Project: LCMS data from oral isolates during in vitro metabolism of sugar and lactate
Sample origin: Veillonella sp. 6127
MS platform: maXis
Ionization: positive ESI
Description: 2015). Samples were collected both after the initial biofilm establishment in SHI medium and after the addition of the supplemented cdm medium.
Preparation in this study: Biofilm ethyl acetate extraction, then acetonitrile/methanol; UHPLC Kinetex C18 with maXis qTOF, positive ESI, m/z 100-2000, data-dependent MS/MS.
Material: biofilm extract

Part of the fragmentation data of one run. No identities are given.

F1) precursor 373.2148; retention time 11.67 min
147.116|96
154.942|75
161.133|92
169.015|81
173.094|64
208.148|75
216.180|75
225.935|85
241.032|79
251.042|74
252.147|69
269.230|85
288.269|75
289.274|68
324.794|88
326.280|68
326.331|76
330.163|72
330.254|89
334.146|75
339.009|72
351.791|65
354.214|74
359.262|86
370.358|83
371.175|108
371.232|76
373.210|999

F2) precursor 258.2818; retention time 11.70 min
97.102|956
122.101|507
131.006|956
143.882|811
158.975|652
159.191|507
217.164|768
219.013|695
220.219|840
224.997|637
235.096|811
246.154|999
256.266|362

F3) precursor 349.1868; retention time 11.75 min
97.075|88
105.070|100
135.078|88
224.072|57
254.929|74
272.213|71
284.907|72
292.260|62
301.180|79
306.247|62
307.228|67
309.219|999
310.222|255
310.707|103
311.221|88
312.220|131
318.242|107
327.226|196
328.228|86
335.151|50
347.241|102

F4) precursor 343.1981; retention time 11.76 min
119.014|102
121.098|102
133.101|79
135.120|93
137.065|76
147.009|95
147.117|85
159.013|75
159.118|96
161.097|88
163.079|89
163.147|93
175.116|86
199.057|91
202.051|79
206.168|99
207.144|95
223.066|77
228.900|73
237.072|89
237.111|93
249.082|86
250.256|129
263.103|86
305.248|129
326.187|75
336.774|82
343.193|999

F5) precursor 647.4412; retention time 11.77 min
205.195|34
206.981|38
225.045|38
232.130|34
251.099|31
271.228|71
297.240|64
298.246|34
325.277|30
327.215|41
343.089|37
343.193|999
343.277|34
343.391|42
344.197|228
345.205|91
347.184|30
348.252|43
350.246|53
351.788|32
361.204|291
362.207|123
384.222|30
454.840|31
605.198|37
619.400|34
644.011|115
645.015|45

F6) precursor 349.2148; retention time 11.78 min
117.070|56
119.085|109
131.081|32
163.145|52
169.051|34
171.117|47
173.128|44
197.123|45
221.071|36
271.940|36
285.179|39
287.243|39
288.232|39
291.145|37
303.232|38
306.212|34
306.254|43
307.195|40
307.988|50
309.217|170
310.220|75
322.921|54
324.202|38
327.233|79
334.281|47
347.192|39
347.694|41
349.211|999

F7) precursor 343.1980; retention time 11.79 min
105.003|76
112.993|94
121.100|79
122.108|78
123.117|108
133.972|72
137.130|76
139.011|85
153.029|78
171.029|78
189.093|69
194.058|73
199.075|78
201.045|126
215.140|96
241.198|79
245.087|87
251.254|72
257.133|97
269.217|91
285.220|82
287.231|76
293.145|84
301.073|76
305.248|102
323.167|127
341.270|81
343.195|999

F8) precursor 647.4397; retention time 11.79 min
123.115|73
161.097|75
271.225|96
278.291|69
285.243|58
297.243|95
298.234|75
310.237|73
327.224|111
343.194|999
343.402|58
343.712|58
344.197|407
345.196|99
347.059|63
351.247|66
361.206|210
362.199|58
384.222|62
401.177|64
445.239|66
448.150|63
504.361|61
505.454|183
631.619|68
644.028|185
645.016|59
647.439|83

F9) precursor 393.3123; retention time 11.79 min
112.039|900
149.028|819
152.044|458
184.074|770
216.004|393
226.210|966
258.981|720
264.260|639
265.270|933
276.882|753
282.278|507
284.209|557
285.173|999
343.203|720
347.192|590
350.002|540
351.191|573
360.010|671
360.127|557
370.856|606
373.355|688
384.212|557
391.179|393
391.238|786
391.344|770

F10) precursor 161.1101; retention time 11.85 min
96.040|80
100.956|131
105.001|95
107.044|120
114.939|99
115.054|135
118.071|139
119.080|137
119.960|116
122.081|129
128.950|144
130.067|80
131.062|243
131.978|118
132.083|148
133.078|122
134.094|112
135.103|332
143.991|99
144.084|108
145.078|412
146.084|999
147.087|234
148.060|144
149.011|99
149.121|93
159.090|120
161.108|346

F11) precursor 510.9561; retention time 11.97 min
166.156|47
287.709|54
310.309|203
311.304|45
315.723|45
325.242|45
328.320|313
329.330|46
336.258|128
347.294|555
347.793|165
348.295|80
348.771|47
349.310|45
350.303|45
354.267|161
355.269|47
356.045|48
356.299|166
357.299|75
365.297|48
366.267|412
367.272|116
369.210|74
384.278|171
385.285|63
509.348|54
510.952|999

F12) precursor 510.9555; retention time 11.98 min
138.064|158
139.135|149
165.162|134
170.998|143
215.969|138
266.287|212
310.315|154
312.320|138
328.321|722
329.324|210
336.254|372
347.230|134
347.292|999
347.404|136
347.796|478
348.298|238
354.102|147
354.261|264
355.273|197
356.306|471
356.811|164
366.265|372
367.269|177
369.210|852
370.211|244
372.276|223
509.335|166
510.951|768

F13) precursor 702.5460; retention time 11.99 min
184.075|83
260.084|38
303.311|47
310.308|52
350.303|95
369.215|169
370.209|125
371.212|44
372.229|41
373.192|54
375.227|999
376.232|130
376.317|403
376.380|54
376.938|38
377.322|158
378.308|49
383.249|55
398.769|52
487.006|40
536.072|46
563.542|41
646.496|40
679.595|55
699.453|41
699.521|42
700.472|42
700.563|47

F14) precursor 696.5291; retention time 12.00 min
134.085|106
141.145|97
172.111|110
222.025|104
227.069|134
230.889|102
236.165|118
247.241|100
350.303|207
365.136|124
365.304|104
366.275|303
367.140|130
367.276|177
368.269|102
369.209|999
369.275|156
370.215|500
371.250|130
386.321|126
543.405|100
608.507|106
615.350|100
680.615|104
694.436|106
694.936|110
694.955|110
696.519|416

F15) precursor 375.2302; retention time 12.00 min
106.011|75
109.065|80
109.099|90
110.971|73
171.006|58
172.115|91
200.017|84
204.092|112
204.128|93
206.082|271
208.082|89
216.107|71
220.926|62
246.094|62
256.215|68
275.146|62
289.088|91
306.916|64
311.178|65
311.961|80
328.316|125
332.221|75
334.324|79
354.252|66
355.260|77
373.234|61
373.378|68
375.225|999

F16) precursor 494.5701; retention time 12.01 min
211.990|553
265.105|470
270.317|341
271.970|564
279.036|482
291.223|494
312.999|447
322.234|388
325.224|376
328.325|741
347.230|611
350.297|999
351.306|658
354.270|376
356.266|447
384.274|482
397.343|529
447.211|364
462.169|341
477.352|317
479.311|458
490.446|553
491.425|388
492.233|623
492.314|705
492.409|364
492.555|388

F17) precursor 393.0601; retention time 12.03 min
116.053|286
161.955|65
172.116|999
173.117|152
174.118|59
184.071|46
184.985|58
188.964|114
204.088|117
221.947|53
227.082|52
228.079|49
246.110|97
261.167|70
267.180|47
280.910|53
301.201|66
309.957|46
325.221|70
327.187|67
328.228|46
339.006|69
342.267|62
350.301|225
351.306|57
352.307|49
372.279|56
391.348|46

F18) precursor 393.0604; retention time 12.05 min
116.052|280
117.052|86
118.046|36
119.070|38
130.069|44
148.024|33
148.984|41
149.028|47
157.026|28
172.116|999
173.115|40
174.107|68
184.079|40
188.969|65
189.122|38
204.088|197
220.039|36
229.069|30
232.224|37
245.074|29
265.147|31
265.189|35
325.210|38
350.302|75
357.334|32
390.369|31
391.002|29
393.057|540

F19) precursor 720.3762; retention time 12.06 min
116.052|178
117.051|25
172.116|518
173.117|105
174.115|33
184.075|52
188.970|28
204.086|102
350.303|308
351.305|71
393.055|999
394.058|390
395.053|209
396.053|50
717.589|36

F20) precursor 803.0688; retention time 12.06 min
116.054|199
118.049|28
172.116|795
173.119|51
174.112|34
184.074|87
185.076|45
284.021|25
286.033|27
432.996|999
433.999|210
434.992|541
435.994|114
436.983|32
471.105|222
472.109|116
473.101|82
473.373|20

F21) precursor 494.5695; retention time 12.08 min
109.097|50
120.093|57
150.128|48
152.027|40
170.075|52
173.073|48
184.074|47
206.100|41
222.114|55
243.286|69
273.268|74
283.160|36
286.927|55
294.931|63
299.156|42
361.291|52
391.191|38
411.293|52
435.272|46
451.303|46
475.324|38
478.345|44
479.333|45
491.320|65
492.123|36
492.307|66
492.384|38
494.569|999

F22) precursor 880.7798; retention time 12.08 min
135.001|78
184.071|83
314.900|99
350.305|961
351.306|394
352.270|88
393.051|121
419.907|99
443.172|109
462.564|85
540.890|78
553.261|525
553.360|114
553.461|999
554.257|260
554.462|340
555.463|175
556.267|88
600.161|82
610.414|87
617.179|85
666.726|101
668.958|101
671.086|118
688.087|88
694.749|97
796.367|92
808.997|97

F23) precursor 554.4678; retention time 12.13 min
135.002|131
192.954|103
200.169|149
212.219|103
220.169|113
239.169|169
255.931|113
270.918|121
282.276|103
304.911|134
310.220|124
332.279|134
398.888|116
416.285|113
419.180|111
439.910|116
443.247|116
472.733|141
485.207|141
486.993|124
489.328|116
490.015|111
518.500|106
536.349|124
536.511|164
537.497|126
552.630|119
554.468|999

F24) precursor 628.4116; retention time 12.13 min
135.003|152
149.125|121
173.078|100
200.944|112
225.887|100
226.950|159
250.176|119
264.270|212
265.251|138
278.175|126
286.300|133
301.149|114
310.883|161
326.309|119
327.284|124
333.277|126
345.238|117
350.348|154
445.832|112
461.190|154
492.896|100
604.400|131
625.518|107
626.254|135
626.319|107
626.379|107
626.438|117
628.407|999

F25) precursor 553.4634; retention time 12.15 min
109.101|87
119.083|79
149.118|70
190.963|97
226.953|90
227.172|74
229.132|74
252.264|76
262.935|82
264.260|68
271.150|65
279.708|82
296.327|76
307.869|80
328.217|73
382.190|64
415.250|67
419.173|74
419.201|59
456.093|67
461.190|62
494.487|61
518.502|65
528.346|71
530.654|58
550.630|125
551.616|100
553.458|999

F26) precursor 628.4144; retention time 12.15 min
123.117|186
156.140|152
184.882|118
200.947|118
235.166|129
250.179|107
279.169|109
288.915|141
289.000|118
303.197|107
313.210|114
325.217|125
339.286|250
340.300|111
380.891|143
424.831|114
443.364|154
492.697|111
492.834|129
493.408|111
495.036|109
527.230|129
541.236|134
565.537|114
571.164|125
583.535|129
625.941|139
628.410|999

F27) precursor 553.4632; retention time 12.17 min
158.977|138
172.111|101
221.050|133
223.959|116
263.190|111
264.264|145
282.276|130
296.028|130
299.063|99
328.152|116
335.260|154
346.315|101
348.020|111
366.321|123
375.226|101
439.100|109
445.067|123
463.895|138
493.329|116
495.563|125
517.310|133
519.272|111
519.481|101
523.353|113
536.492|97
550.626|109
551.635|166
553.458|999

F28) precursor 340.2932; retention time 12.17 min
117.052|212
135.113|326
140.998|197
173.115|306
193.106|274
194.122|290
254.006|326
254.929|254
264.273|212
270.980|197
295.200|238
296.333|243
317.086|150
321.320|228
337.944|233
338.270|269
340.291|999

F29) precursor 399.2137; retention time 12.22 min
116.056|80
124.995|45
137.084|59
172.113|44
178.131|48
184.067|56
187.015|55
194.936|50
211.116|64
211.929|49
243.072|57
245.888|56
248.144|50
260.078|53
266.891|52
268.933|79
274.164|40
311.304|55
334.951|82
336.274|45
367.991|54
368.148|59
378.108|53
379.301|47
383.159|49
397.268|43
397.328|49
399.210|999

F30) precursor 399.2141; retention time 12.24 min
123.040|49
124.115|49
143.085|73
147.115|62
172.110|122
189.166|55
198.884|76
216.877|55
222.936|80
243.072|70
246.044|50
265.264|63
288.932|68
296.203|52
298.970|70
349.124|75
363.986|51
365.141|124
366.151|81
374.976|63
376.901|52
377.153|58
378.185|64
379.002|51
381.311|50
386.998|70
397.231|64
399.212|999
